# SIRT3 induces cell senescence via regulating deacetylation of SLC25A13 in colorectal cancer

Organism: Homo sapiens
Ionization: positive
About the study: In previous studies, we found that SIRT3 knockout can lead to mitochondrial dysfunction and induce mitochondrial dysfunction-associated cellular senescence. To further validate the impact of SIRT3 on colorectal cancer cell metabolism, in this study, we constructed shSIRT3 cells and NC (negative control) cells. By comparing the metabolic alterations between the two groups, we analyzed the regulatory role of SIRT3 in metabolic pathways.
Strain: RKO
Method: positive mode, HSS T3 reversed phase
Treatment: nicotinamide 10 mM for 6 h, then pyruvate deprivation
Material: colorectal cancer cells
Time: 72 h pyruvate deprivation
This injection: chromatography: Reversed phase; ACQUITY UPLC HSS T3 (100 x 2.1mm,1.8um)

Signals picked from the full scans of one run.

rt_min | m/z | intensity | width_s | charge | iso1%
5.95 | 311.5423 | 1.3e6 | 19 | - | -
5.95 | 427.3759 | 5.1e5 | 137 | - | -
5.95 | 640.6122 | 3.6e5 | 11 | - | -
5.97 | 639.6118 | 1.1e6 | 15 | 2 | 60
5.97 | 242.5607 | 5.3e5 | 9 | - | -
5.97 | 315.0790 | 3.4e5 | 12 | - | -
5.98 | 275.5656 | 2.5e6 | 14 | 2 | 21
5.98 | 333.5371 | 2.1e6 | 16 | - | -
5.98 | 246.1323 | 5.6e5 | 23 | - | -
5.98 | 111.0803 | 5.0e5 | 262 | - | -
5.98 | 381.0874 | 4.2e5 | 10 | - | -
5.98 | 919.2288 | 3.6e5 | 5 | - | -
6.00 | 484.1142 | 3.3e6 | 13 | 1 | 19
6.00 | 298.5686 | 1.6e6 | 13 | 2 | 23
6.00 | 76.7697 | 8.6e5 | 14 | - | -
6.00 | 326.0550 | 6.6e5 | 32 | - | -
6.00 | 538.1247 | 6.2e5 | 12 | - | -
6.00 | 355.0724 | 5.6e5 | 12 | - | -
6.00 | 568.1344 | 3.4e5 | 15 | - | -
6.01 | 666.0665 | 1.1e6 | 17 | - | -
6.01 | 339.0544 | 9.7e5 | 12 | - | -
6.01 | 96.8407 | 5.9e5 | 5 | - | -
6.01 | 331.5401 | 4.1e5 | 17 | - | -
6.01 | 179.0474 | 3.7e5 | 6 | - | -
6.01 | 306.0739 | 3.7e5 | 8 | - | -
6.01 | 307.6068 | 3.4e5 | 12 | - | -
6.03 | 87.0806 | 3.0e6 | 10 | - | -
6.03 | 261.1432 | 2.5e6 | 10 | 1 | 13
6.03 | 269.5653 | 7.2e5 | 8 | - | -
6.03 | 115.0751 | 6.5e5 | 16 | - | -
6.03 | 311.1223 | 6.3e5 | 14 | - | -
6.03 | 307.1108 | 5.8e5 | 8 | - | -
6.03 | 177.0318 | 4.5e5 | 9 | - | -
6.04 | 264.1428 | 2.0e6 | 30 | 1 | 14
6.04 | 364.0629 | 7.5e5 | 28 | - | -
6.04 | 613.2074 | 5.8e5 | 13 | - | -
6.04 | 364.1148 | 5.0e5 | 25 | - | -
6.07 | 334.0410 | 4.5e6 | 5 | 2 | 26
6.07 | 136.9526 | 3.2e6 | 4 | - | -
6.07 | 118.9423 | 2.9e6 | 4 | - | -
6.07 | 131.9737 | 2.0e6 | 4 | - | -
6.07 | 667.0741 | 1.7e6 | 5 | 1 | 29
6.07 | 307.0964 | 1.3e6 | 5 | 2 | 58
6.07 | 635.1375 | 1.1e6 | 5 | - | -
6.07 | 139.9627 | 9.3e5 | 4 | - | -
6.07 | 192.9785 | 6.3e5 | 4 | - | -
6.07 | 157.9731 | 4.6e5 | 4 | - | -
6.07 | 111.9682 | 4.5e5 | 5 | - | -
6.07 | 97.9687 | 4.1e5 | 5 | - | -
6.07 | 123.1165 | 3.9e5 | 253 | - | -
6.07 | 88.9526 | 3.8e5 | 4 | - | -
6.07 | 85.0480 | 3.6e5 | 119 | - | -
6.09 | 193.1076 | 6.0e5 | 13 | - | -
6.09 | 351.5257 | 5.7e5 | 34 | - | -
6.09 | 306.9036 | 3.6e5 | 6 | - | -
6.11 | 90.9478 | 4.8e6 | 13 | - | -
6.11 | 298.1126 | 4.6e5 | 10 | - | -
6.16 | 88.0233 | 3.5e5 | 26 | - | -
6.19 | 362.1536 | 3.6e5 | 14 | - | -
6.21 | 140.0699 | 6.3e5 | 19 | - | -
6.21 | 99.0553 | 3.5e5 | 117 | - | -
6.21 | 202.0700 | 3.5e5 | 16 | - | -
6.22 | 86.0603 | 2.1e6 | 171 | - | -
6.22 | 104.0705 | 1.1e6 | 132 | - | -
6.22 | 608.0855 | 5.3e5 | 39 | - | -
6.25 | 253.1170 | 4.8e5 | 14 | - | -
6.27 | 157.0852 | 3.5e5 | 117 | - | -
6.28 | 131.9737 | 3.4e6 | 4 | - | -
6.28 | 334.0410 | 2.8e6 | 4 | 2 | 24
6.28 | 103.0389 | 2.5e6 | 125 | 1 | 5
6.28 | 108.9581 | 2.4e6 | 4 | - | -
6.28 | 149.9397 | 1.5e6 | 4 | - | -
6.28 | 192.9785 | 1.5e6 | 4 | - | -
6.28 | 139.9626 | 1.3e6 | 4 | - | -
6.28 | 164.9473 | 1.2e6 | 3 | - | -
6.28 | 157.9731 | 1.1e6 | 4 | - | -
6.28 | 131.9293 | 8.9e5 | 4 | - | -
6.28 | 88.9526 | 8.4e5 | 4 | - | -
6.28 | 97.9687 | 8.3e5 | 4 | - | -
6.28 | 111.9682 | 8.0e5 | 4 | - | -
6.28 | 115.0364 | 6.0e5 | 4 | - | -
6.28 | 142.9591 | 5.5e5 | 4 | - | -
6.28 | 155.9739 | 4.9e5 | 5 | - | -
6.28 | 308.8983 | 4.7e5 | 4 | - | -
6.28 | 239.1477 | 4.4e5 | 34 | - | -
6.31 | 115.0750 | 6.4e5 | 29 | - | -
6.39 | 118.0860 | 3.0e6 | 23 | - | -
6.43 | 97.0648 | 8.2e5 | 391 | - | -
6.46 | 118.9423 | 3.4e6 | 4 | - | -
6.46 | 136.9526 | 3.0e6 | 4 | - | -
6.46 | 131.9737 | 2.2e6 | 4 | - | -
6.46 | 139.9626 | 1.1e6 | 4 | - | -
6.46 | 149.9397 | 9.2e5 | 5 | - | -
6.46 | 192.9785 | 9.2e5 | 4 | - | -
6.46 | 157.9731 | 7.4e5 | 4 | - | -
6.46 | 111.9682 | 7.1e5 | 4 | - | -
6.46 | 180.9889 | 6.4e5 | 4 | - | -
6.46 | 97.9687 | 6.0e5 | 3 | - | -
6.46 | 131.9293 | 5.5e5 | 5 | - | -
6.46 | 251.0626 | 4.0e5 | 5 | - | -
6.57 | 96.0445 | 9.8e5 | 113 | - | -
6.57 | 127.1113 | 8.9e5 | 349 | - | -
6.57 | 113.0595 | 7.5e5 | 24 | - | -
6.57 | 140.0698 | 6.3e5 | 20 | - | -
6.64 | 141.0903 | 4.5e5 | 256 | - | -
6.67 | 200.9714 | 1.8e6 | 4 | - | -
6.67 | 223.9872 | 1.3e6 | 4 | - | -
6.67 | 155.9739 | 5.7e5 | 5 | - | -
6.67 | 101.0345 | 3.9e5 | 113 | - | -
6.67 | 163.9642 | 3.9e5 | 4 | - | -
6.69 | 131.9737 | 5.3e6 | 3 | - | -
6.69 | 108.9581 | 3.1e6 | 4 | - | -
6.69 | 107.9503 | 2.8e6 | 118 | - | -
6.69 | 148.9763 | 2.4e6 | 75 | - | -
6.69 | 192.9785 | 2.2e6 | 3 | - | -
6.69 | 139.9626 | 2.1e6 | 3 | - | -
6.69 | 149.9397 | 1.7e6 | 3 | - | -
6.69 | 157.9731 | 1.7e6 | 3 | - | -
6.69 | 111.9682 | 1.6e6 | 3 | - | -
6.69 | 334.0410 | 1.6e6 | 4 | - | -
6.69 | 180.9889 | 1.5e6 | 3 | - | -
6.69 | 164.9473 | 1.5e6 | 4 | - | -
6.69 | 97.9687 | 1.2e6 | 3 | - | -
6.69 | 88.9526 | 1.2e6 | 4 | - | -
6.69 | 202.0151 | 1.2e6 | 3 | - | -
6.69 | 161.9689 | 1.0e6 | 5 | - | -
6.69 | 104.1069 | 9.9e5 | 4 | - | -
6.69 | 89.9400 | 9.6e5 | 12 | - | -
6.69 | 140.9610 | 9.1e5 | 4 | - | -
6.69 | 146.9606 | 8.7e5 | 247 | - | -
6.69 | 115.0364 | 7.9e5 | 5 | - | -
6.69 | 308.8982 | 5.2e5 | 4 | - | -
6.69 | 172.9765 | 3.6e5 | 5 | - | -
6.69 | 158.9716 | 3.4e5 | 12 | - | -
6.70 | 115.0750 | 5.8e5 | 19 | - | -
6.71 | 115.0387 | 3.5e6 | 34 | - | -
6.71 | 79.0182 | 5.4e5 | 156 | - | -
6.73 | 391.2821 | 5.4e5 | 258 | - | -
6.79 | 162.0753 | 3.9e5 | 18 | - | -
6.80 | 102.0549 | 3.3e6 | 133 | - | -
6.80 | 140.0699 | 6.7e5 | 19 | - | -
6.82 | 112.0503 | 1.8e6 | 14 | - | -
6.82 | 220.0627 | 7.6e5 | 14 | - | -
6.82 | 445.1176 | 4.5e5 | 123 | - | -
6.82 | 219.1733 | 4.2e5 | 119 | - | -
6.83 | 258.1071 | 1.2e6 | 14 | - | -
6.85 | 145.1216 | 5.8e5 | 230 | - | -
6.86 | 98.0965 | 1.7e6 | 269 | 1 | 10
6.86 | 269.2096 | 3.4e5 | 116 | - | -
6.97 | 102.0994 | 5.5e5 | 111 | - | -
6.97 | 193.5690 | 4.1e5 | 12 | - | -
6.98 | 118.9423 | 3.8e6 | 4 | - | -
6.98 | 131.9737 | 3.6e6 | 4 | - | -
6.98 | 136.9525 | 3.1e6 | 4 | - | -
6.98 | 139.9626 | 1.6e6 | 4 | - | -
6.98 | 149.9396 | 1.4e6 | 4 | - | -
6.98 | 192.9785 | 1.2e6 | 4 | - | -
6.98 | 157.9731 | 1.2e6 | 4 | - | -
6.98 | 97.9687 | 1.1e6 | 4 | - | -
6.98 | 180.9889 | 1.0e6 | 4 | - | -
6.98 | 131.9292 | 9.6e5 | 4 | - | -
6.98 | 142.9613 | 9.4e5 | 4 | - | -
6.98 | 202.0150 | 9.3e5 | 6 | - | -
6.98 | 111.9682 | 8.9e5 | 4 | - | -
6.98 | 142.9584 | 5.9e5 | 4 | - | -
6.98 | 160.9718 | 5.5e5 | 4 | - | -
6.98 | 115.0364 | 5.4e5 | 5 | - | -
7.00 | 170.0645 | 8.3e5 | 14 | - | -
7.00 | 113.0595 | 7.3e5 | 39 | - | -
7.01 | 203.1380 | 1.3e6 | 15 | 1 | 14
7.03 | 193.0672 | 2.6e6 | 12 | - | -
7.03 | 198.0864 | 4.3e5 | 11 | - | -
7.03 | 170.0916 | 3.9e5 | 15 | - | -
7.04 | 385.1266 | 9.7e5 | 14 | - | -
7.04 | 140.0698 | 5.9e5 | 6 | - | -
7.06 | 189.1224 | 1.6e6 | 16 | 1 | 12
7.06 | 261.1431 | 1.2e6 | 16 | - | -
7.06 | 323.0621 | 5.1e5 | 22 | - | -
7.06 | 359.1049 | 3.8e5 | 9 | - | -
7.07 | 256.2621 | 4.0e5 | 113 | - | -
7.09 | 118.9423 | 4.7e6 | 4 | - | -
7.09 | 136.9526 | 3.9e6 | 4 | - | -
7.09 | 139.9626 | 1.4e6 | 4 | - | -
7.09 | 192.9785 | 1.2e6 | 4 | - | -
7.09 | 149.9396 | 1.1e6 | 4 | - | -
7.09 | 91.0391 | 8.9e5 | 252 | - | -
7.09 | 157.9731 | 8.6e5 | 4 | - | -
7.09 | 111.9682 | 8.2e5 | 4 | - | -
7.09 | 131.9292 | 8.2e5 | 4 | - | -
7.09 | 180.9889 | 7.5e5 | 5 | - | -
7.13 | 140.0697 | 6.0e5 | 7 | - | -
7.13 | 94.0652 | 3.4e5 | 117 | - | -
7.15 | 81.0338 | 7.1e5 | 110 | - | -
7.15 | 115.0749 | 5.5e5 | 6 | - | -
7.16 | 103.1117 | 6.2e5 | 117 | - | -
7.16 | 196.0019 | 5.1e5 | 54 | - | -
7.17 | 195.0643 | 7.7e5 | 125 | - | -
7.19 | 131.9737 | 4.7e6 | 4 | - | -
7.19 | 108.9581 | 3.1e6 | 4 | - | -
7.19 | 116.9716 | 2.4e6 | 48 | - | -
7.19 | 139.9626 | 2.3e6 | 4 | - | -
7.19 | 192.9785 | 1.8e6 | 4 | - | -
7.19 | 130.9659 | 1.7e6 | 29 | - | -
7.19 | 157.9731 | 1.6e6 | 3 | - | -
7.19 | 149.9396 | 1.6e6 | 4 | - | -
7.19 | 186.9801 | 1.6e6 | 75 | - | -
7.19 | 180.9889 | 1.4e6 | 4 | - | -
7.19 | 164.9473 | 1.2e6 | 7 | - | -
7.19 | 97.9687 | 1.2e6 | 4 | - | -
7.19 | 111.9682 | 1.2e6 | 4 | - | -
7.19 | 202.0150 | 1.1e6 | 3 | - | -
7.19 | 131.9292 | 1.0e6 | 4 | - | -
7.19 | 88.9525 | 1.0e6 | 4 | - | -
7.19 | 142.9586 | 8.3e5 | 5 | - | -
7.19 | 155.9738 | 6.2e5 | 4 | - | -
7.19 | 176.9836 | 5.6e5 | 5 | - | -
7.19 | 114.9560 | 5.6e5 | 19 | - | -
7.19 | 91.9482 | 4.8e5 | 4 | - | -
7.19 | 308.8983 | 4.8e5 | 4 | - | -
7.19 | 259.8929 | 4.6e5 | 5 | - | -
7.19 | 329.0041 | 4.6e5 | 5 | - | -
7.19 | 117.9454 | 4.1e5 | 4 | - | -
7.19 | 282.9088 | 3.6e5 | 6 | - | -
7.20 | 251.0625 | 1.2e6 | 14 | - | -
7.20 | 115.9638 | 4.8e5 | 23 | - | -
7.20 | 171.9921 | 4.4e5 | 107 | - | -
7.20 | 139.9872 | 4.0e5 | 45 | - | -
7.20 | 140.9950 | 3.5e5 | 9 | - | -
7.22 | 103.0753 | 1.8e6 | 255 | - | -
7.22 | 280.1277 | 7.1e5 | 13 | - | -
7.22 | 140.0699 | 5.5e5 | 8 | - | -
7.25 | 221.1525 | 7.1e5 | 271 | - | -
7.28 | 239.1013 | 1.3e6 | 16 | 1 | 12
7.28 | 111.1167 | 1.3e6 | 260 | - | -
7.31 | 97.1012 | 9.8e5 | 385 | - | -
7.31 | 151.0607 | 4.5e5 | 65 | - | -
7.37 | 85.0650 | 1.8e6 | 300 | - | -
7.37 | 244.0803 | 4.8e5 | 19 | - | -
7.38 | 115.0750 | 5.9e5 | 12 | - | -
7.40 | 118.9423 | 4.3e6 | 4 | - | -
7.40 | 136.9525 | 4.2e6 | 4 | - | -
7.40 | 131.9737 | 2.6e6 | 4 | - | -
7.40 | 108.9581 | 1.8e6 | 4 | - | -
7.40 | 139.9626 | 1.3e6 | 4 | - | -
7.40 | 149.9396 | 1.2e6 | 4 | - | -
7.40 | 192.9784 | 1.1e6 | 3 | - | -
7.40 | 115.0363 | 7.8e5 | 16 | - | -
7.40 | 180.9889 | 7.7e5 | 6 | - | -
7.40 | 157.9731 | 6.9e5 | 4 | - | -
7.40 | 111.9682 | 6.8e5 | 4 | - | -
7.40 | 97.9687 | 6.4e5 | 4 | - | -
7.40 | 88.9525 | 5.9e5 | 4 | - | -
7.40 | 148.0386 | 5.4e5 | 104 | - | -
7.40 | 308.8981 | 4.0e5 | 4 | - | -
7.43 | 104.1069 | 2.1e6 | 24 | 1 | 7
7.43 | 90.0632 | 1.2e6 | 186 | - | -
7.47 | 99.0441 | 2.4e6 | 276 | - | -
7.52 | 153.1267 | 7.6e5 | 326 | - | -
7.52 | 140.0699 | 6.8e5 | 13 | - | -
7.52 | 271.2253 | 4.8e5 | 116 | - | -
7.55 | 87.0806 | 3.7e6 | 118 | - | -
7.55 | 137.0703 | 1.1e6 | 17 | - | -
7.58 | 199.1683 | 2.2e6 | 258 | - | -
7.58 | 121.1220 | 1.9e6 | 118 | - | -
7.58 | 91.0575 | 1.3e6 | 300 | - | -
7.58 | 113.0594 | 6.9e5 | 7 | - | -
7.58 | 140.0697 | 5.5e5 | 4 | - | -
7.59 | 287.2201 | 4.7e5 | 117 | - | -
7.61 | 118.9423 | 3.6e6 | 4 | - | -
7.61 | 131.9737 | 3.3e6 | 4 | - | -
7.61 | 136.9526 | 2.8e6 | 4 | - | -
7.61 | 139.9626 | 1.8e6 | 4 | - | -
7.61 | 149.9396 | 1.7e6 | 4 | - | -
7.61 | 180.9889 | 1.2e6 | 5 | - | -
7.61 | 97.9687 | 1.2e6 | 4 | - | -
7.61 | 192.9785 | 1.2e6 | 4 | - | -
7.61 | 157.9731 | 1.1e6 | 4 | - | -
7.61 | 131.9292 | 1.1e6 | 4 | - | -
7.61 | 111.9682 | 1.0e6 | 4 | - | -
7.61 | 172.9555 | 8.8e5 | 3 | - | -
7.61 | 202.0150 | 8.8e5 | 4 | - | -
7.61 | 193.9291 | 6.9e5 | 6 | - | -
7.61 | 182.0898 | 6.2e5 | 4 | - | -
7.61 | 164.9473 | 3.6e5 | 8 | - | -
7.61 | 176.9836 | 3.5e5 | 6 | - | -
7.61 | 145.9537 | 3.4e5 | 12 | - | -
7.65 | 98.9842 | 3.2e6 | 33 | - | -
7.65 | 118.0860 | 3.1e6 | 84 | - | -
7.65 | 148.0597 | 1.3e6 | 23 | - | -
7.67 | 137.1319 | 3.2e6 | 382 | 1 | 13
7.67 | 223.0625 | 1.6e6 | 315 | - | -
7.67 | 83.0858 | 9.5e5 | 316 | - | -
7.67 | 297.0808 | 5.1e5 | 115 | - | -
7.68 | 82.0735 | 5.8e5 | 253 | - | -
7.69 | 119.0852 | 7.1e5 | 254 | - | -
7.71 | 132.0762 | 3.1e6 | 11 | - | -
7.71 | 135.0799 | 5.4e5 | 259 | - | -
7.72 | 366.1309 | 6.0e5 | 17 | - | -
7.72 | 139.1111 | 5.6e5 | 262 | - | -
7.72 | 143.1060 | 4.9e5 | 293 | - | -
7.74 | 380.1101 | 1.5e6 | 22 | 1 | 14
7.74 | 95.0856 | 1.3e6 | 386 | - | -
7.74 | 211.2046 | 4.0e5 | 254 | - | -
7.76 | 113.0595 | 7.3e5 | 26 | - | -
7.76 | 140.0699 | 6.1e5 | 23 | - | -
7.76 | 160.0749 | 5.1e5 | 17 | - | -
7.77 | 109.1010 | 1.5e6 | 386 | - | -
7.77 | 116.1067 | 8.0e5 | 121 | - | -
7.78 | 143.0809 | 5.8e5 | 34 | - | -
7.78 | 257.2461 | 3.5e5 | 119 | - | -
7.81 | 83.0494 | 7.3e5 | 384 | - | -
7.83 | 160.1073 | 2.3e6 | 26 | - | -
7.83 | 117.0907 | 1.1e6 | 255 | - | -
7.85 | 87.0443 | 1.8e6 | 26 | - | -
7.85 | 139.0383 | 6.9e5 | 45 | - | -
7.86 | 116.1148 | 1.1e6 | 263 | - | -
7.86 | 219.0177 | 7.3e5 | 104 | - | -
7.86 | 115.0750 | 5.9e5 | 15 | - | -
7.86 | 129.1269 | 5.7e5 | 253 | - | -
7.86 | 427.3759 | 5.2e5 | 116 | - | -
7.86 | 185.9838 | 4.2e5 | 25 | - | -
7.89 | 176.9710 | 1.3e6 | 115 | - | -
7.89 | 175.9758 | 5.0e5 | 115 | - | -
7.90 | 142.0969 | 8.3e5 | 21 | - | -
7.90 | 428.0906 | 3.7e5 | 24 | - | -
7.92 | 124.0389 | 1.8e6 | 140 | - | -
7.92 | 100.0838 | 9.4e5 | 299 | - | -
7.92 | 156.9653 | 3.5e5 | 115 | - | -
7.94 | 158.9606 | 5.1e6 | 122 | 1 | 3
7.94 | 128.9503 | 2.6e6 | 118 | - | -
7.94 | 201.0073 | 2.3e6 | 107 | - | -
7.94 | 371.0992 | 8.4e5 | 383 | - | -
7.95 | 101.0597 | 2.0e6 | 129 | - | -
7.95 | 331.2825 | 3.9e5 | 112 | - | -
7.97 | 186.9553 | 2.0e6 | 23 | - | -
7.97 | 283.2616 | 9.7e5 | 386 | - | -
7.97 | 115.0751 | 5.4e5 | 5 | - | -
7.97 | 84.0836 | 4.0e5 | 31 | - | -
7.98 | 405.0072 | 1.1e6 | 4 | - | -
7.98 | 608.0854 | 9.0e5 | 4 | - | -
8.01 | 373.1024 | 4.8e6 | 4 | 2 | 30
8.01 | 251.6152 | 3.0e6 | 4 | - | -
8.01 | 413.0852 | 1.7e6 | 6 | 2 | 34
8.01 | 184.6174 | 1.4e6 | 3 | - | -
8.01 | 355.0919 | 1.3e6 | 3 | - | -
8.01 | 343.0921 | 1.0e6 | 4 | - | -
8.01 | 238.0826 | 1.0e6 | 3 | - | -
8.01 | 112.0503 | 1.0e6 | 8 | - | -
8.01 | 388.6088 | 1.0e6 | 3 | - | -
8.01 | 257.0683 | 9.4e5 | 3 | - | -
8.01 | 225.1221 | 7.3e5 | 3 | - | -
8.01 | 336.1024 | 7.2e5 | 3 | - | -
8.01 | 128.0447 | 6.4e5 | 10 | - | -
8.02 | 153.0530 | 5.5e6 | 3 | - | -
8.02 | 285.0943 | 5.2e6 | 3 | - | -
8.02 | 485.2331 | 4.8e6 | 4 | - | -
8.02 | 153.0400 | 4.6e6 | 4 | - | -
8.02 | 380.1100 | 4.4e6 | 4 | - | -
8.02 | 505.1765 | 4.2e6 | 3 | - | -
8.02 | 110.0347 | 4.1e6 | 4 | - | -
8.02 | 135.0296 | 4.1e6 | 3 | - | -
8.02 | 520.1874 | 4.0e6 | 3 | - | -
8.02 | 330.0581 | 3.5e6 | 4 | - | -
8.02 | 342.1642 | 3.0e6 | 4 | - | -
8.02 | 119.0349 | 3.0e6 | 4 | - | -
8.02 | 179.1277 | 2.8e6 | 4 | - | -
8.02 | 262.1637 | 2.7e6 | 3 | - | -
8.02 | 314.0894 | 2.6e6 | 4 | - | -
8.02 | 222.1113 | 2.6e6 | 4 | - | -
8.02 | 364.0631 | 2.5e6 | 5 | - | -
8.02 | 371.6025 | 2.4e6 | 4 | - | -
8.02 | 270.0835 | 2.3e6 | 4 | - | -
8.02 | 389.1646 | 2.3e6 | 4 | - | -
8.02 | 341.1800 | 2.2e6 | 4 | - | -
8.02 | 616.1470 | 2.1e6 | 3 | - | -
8.02 | 371.1904 | 2.1e6 | 3 | - | -
8.02 | 221.6411 | 2.1e6 | 4 | - | -
8.02 | 364.1153 | 2.0e6 | 4 | - | -
8.02 | 193.1306 | 1.9e6 | 4 | - | -
8.02 | 240.0925 | 1.9e6 | 3 | - | -
8.02 | 278.6112 | 1.8e6 | 3 | - | -
8.02 | 578.2536 | 1.7e6 | 3 | - | -
8.02 | 249.1331 | 1.6e6 | 4 | - | -
8.02 | 612.1247 | 1.6e6 | 4 | - | -
8.02 | 340.1419 | 1.6e6 | 3 | - | -
8.02 | 182.0804 | 1.5e6 | 4 | - | -
8.02 | 327.1645 | 1.5e6 | 3 | - | -
8.02 | 264.1493 | 1.4e6 | 3 | - | -
8.02 | 300.1534 | 1.4e6 | 3 | - | -
8.02 | 244.1646 | 1.4e6 | 5 | - | -
8.02 | 328.1488 | 1.4e6 | 3 | - | -
8.02 | 562.2588 | 1.3e6 | 3 | - | -
8.02 | 356.1181 | 1.3e6 | 3 | - | -
8.02 | 378.0789 | 1.3e6 | 4 | - | -
8.02 | 401.2118 | 1.2e6 | 4 | - | -
8.02 | 448.1093 | 1.2e6 | 3 | - | -
8.02 | 108.0807 | 1.2e6 | 6 | - | -
8.02 | 213.1223 | 1.2e6 | 5 | - | -
8.02 | 214.6333 | 1.1e6 | 3 | - | -
8.02 | 538.2224 | 1.1e6 | 3 | - | -
